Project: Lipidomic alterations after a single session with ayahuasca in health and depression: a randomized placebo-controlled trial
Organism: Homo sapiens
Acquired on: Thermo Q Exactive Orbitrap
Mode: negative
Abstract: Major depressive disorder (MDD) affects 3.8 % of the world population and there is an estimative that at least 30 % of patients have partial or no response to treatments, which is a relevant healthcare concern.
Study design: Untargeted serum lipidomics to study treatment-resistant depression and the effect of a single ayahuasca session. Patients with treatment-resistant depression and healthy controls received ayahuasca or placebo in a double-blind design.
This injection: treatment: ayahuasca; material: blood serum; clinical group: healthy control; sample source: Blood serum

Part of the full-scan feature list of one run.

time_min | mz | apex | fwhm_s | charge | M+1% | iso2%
1.90 | 144.028 | 3.3e5 | 7 | - | - | -
1.90 | 127.996 | 2.2e5 | 10 | - | - | -
1.90 | 181.009 | 2.1e5 | 7 | - | - | -
1.90 | 496.890 | 2.0e5 | 7 | - | - | -
1.90 | 403.000 | 1.8e5 | 5 | - | - | -
1.90 | 500.916 | 1.7e5 | 6 | - | - | -
1.90 | 522.952 | 1.6e5 | 3 | - | - | -
1.90 | 263.013 | 1.4e5 | 5 | - | - | -
1.90 | 463.012 | 1.3e5 | 8 | - | - | -
1.90 | 362.981 | 1.0e5 | 5 | - | - | -
1.90 | 327.000 | 9.4e4 | 35 | - | - | -
1.90 | 174.002 | 8.7e4 | 4 | - | - | -
1.90 | 214.969 | 8.7e4 | 28 | - | - | -
1.90 | 578.892 | 8.2e4 | 5 | - | - | -
1.91 | 469.029 | 4.9e5 | 4 | 1 | 12 | -
1.91 | 276.943 | 4.8e5 | 8 | - | - | -
1.91 | 336.910 | 4.4e5 | 7 | 1 | 20 | -
1.91 | 301.217 | 4.3e5 | 6 | 1 | 24 | -
1.91 | 381.009 | 4.0e5 | 7 | 1 | 13 | -
1.91 | 418.913 | 3.8e5 | 7 | 1 | 33 | -
1.91 | 291.007 | 3.7e5 | 5 | - | - | -
1.91 | 418.967 | 3.6e5 | 7 | - | - | -
1.91 | 209.004 | 3.1e5 | 6 | - | - | -
1.91 | 373.010 | 2.9e5 | 5 | - | - | -
1.91 | 478.934 | 2.9e5 | 7 | - | - | -
1.91 | 440.949 | 2.5e5 | 6 | - | - | -
1.91 | 345.015 | 2.2e5 | 5 | - | - | -
1.91 | 282.948 | 1.8e5 | 7 | - | - | -
1.91 | 500.970 | 1.2e5 | 4 | - | - | -
1.91 | 300.009 | 9.9e4 | 7 | - | - | -
1.92 | 147.963 | 2.2e5 | 55 | - | - | -
1.92 | 230.028 | 1.9e5 | 8 | - | - | -
1.92 | 415.887 | 1.0e5 | 27 | - | - | -
1.94 | 141.061 | 3.0e5 | 4 | - | - | -
1.94 | 141.026 | 1.4e5 | 9 | - | - | -
1.94 | 147.013 | 9.4e4 | 13 | - | - | -
1.95 | 148.970 | 3.4e5 | 268 | - | - | -
1.95 | 146.972 | 1.9e5 | 264 | - | - | -
1.95 | 253.144 | 8.4e4 | 9 | - | - | -
1.95 | 493.338 | 8.2e4 | 14 | - | - | -
1.97 | 231.175 | 1.2e5 | 4 | - | - | -
1.99 | 175.097 | 8.9e4 | 53 | - | - | -
2.01 | 111.020 | 8.0e4 | 41 | - | - | -
2.02 | 316.924 | 1.8e5 | 138 | - | - | -
2.05 | 247.170 | 1.6e5 | 4 | - | - | -
2.05 | 142.012 | 1.0e5 | 20 | - | - | -
2.06 | 359.220 | 1.2e5 | 6 | - | - | -
2.06 | 172.965 | 1.0e5 | 18 | - | - | -
2.09 | 146.960 | 1.6e5 | 15 | - | - | -
2.09 | 172.950 | 1.1e5 | 13 | - | - | -
2.10 | 156.951 | 1.1e5 | 106 | - | - | -
2.10 | 373.205 | 1.0e5 | 4 | - | - | -
2.13 | 144.028 | 1.5e5 | 32 | - | - | -
2.13 | 543.284 | 1.2e5 | 6 | - | - | -
2.13 | 396.146 | 9.5e4 | 88 | - | - | -
2.16 | 146.960 | 1.4e5 | 15 | - | - | -
2.17 | 309.205 | 3.4e5 | 7 | - | - | -
2.18 | 323.189 | 2.4e5 | 6 | 1 | 18 | -
2.20 | 550.769 | 8.5e4 | 85 | - | - | -
2.23 | 409.236 | 1.7e5 | 7 | - | - | -
2.23 | 155.108 | 8.7e4 | 127 | - | - | -
2.25 | 470.828 | 1.0e5 | 77 | - | - | -
2.25 | 194.906 | 1.0e5 | 77 | - | - | -
2.26 | 140.974 | 1.3e5 | 12 | - | - | -
2.28 | 146.960 | 1.4e5 | 16 | - | - | -
2.29 | 408.879 | 8.3e4 | 33 | - | - | -
2.32 | 357.975 | 8.7e4 | 49 | - | - | -
2.34 | 589.338 | 1.4e5 | 7 | - | - | -
2.34 | 274.879 | 1.4e5 | 5 | - | - | -
2.37 | 331.140 | 9.7e4 | 102 | - | - | -
2.38 | 303.145 | 8.0e4 | 25 | - | - | -
2.41 | 141.062 | 1.3e5 | 10 | - | - | -
2.41 | 176.984 | 8.3e4 | 13 | - | - | -
2.42 | 307.122 | 1.6e5 | 7 | - | - | -
2.43 | 349.205 | 3.5e5 | 7 | 1 | 22 | -
2.44 | 335.220 | 3.8e5 | 7 | 1 | 23 | -
2.46 | 141.011 | 3.4e5 | 6 | - | - | -
2.46 | 146.960 | 1.6e5 | 13 | - | - | -
2.46 | 140.973 | 1.6e5 | 12 | - | - | -
2.46 | 172.950 | 1.0e5 | 38 | - | - | -
2.48 | 475.853 | 8.1e4 | 112 | - | - | -
2.49 | 146.960 | 1.4e5 | 9 | - | - | -
2.49 | 294.942 | 1.2e5 | 13 | - | - | -
2.54 | 257.139 | 8.8e4 | 75 | - | - | -
2.58 | 125.900 | 1.3e5 | 4 | - | - | -
2.58 | 136.936 | 9.3e4 | 118 | - | - | -
2.61 | 218.963 | 1.3e5 | 33 | - | - | -
2.61 | 183.005 | 8.3e4 | 110 | - | - | -
2.63 | 385.236 | 1.8e5 | 6 | - | - | -
2.64 | 141.011 | 2.9e5 | 14 | - | - | -
2.66 | 146.960 | 1.5e5 | 21 | - | - | -
2.69 | 141.062 | 1.5e5 | 5 | - | - | -
2.69 | 213.113 | 8.3e4 | 24 | - | - | -
2.70 | 118.041 | 9.3e4 | 13 | - | - | -
2.71 | 140.972 | 1.6e5 | 5 | - | - | -
2.73 | 172.951 | 1.0e5 | 15 | - | - | -
2.74 | 436.858 | 1.1e5 | 54 | - | - | -
2.74 | 141.026 | 8.2e4 | 16 | - | - | -
2.75 | 435.861 | 1.6e5 | 75 | - | - | -
2.75 | 117.019 | 8.7e4 | 64 | - | - | -
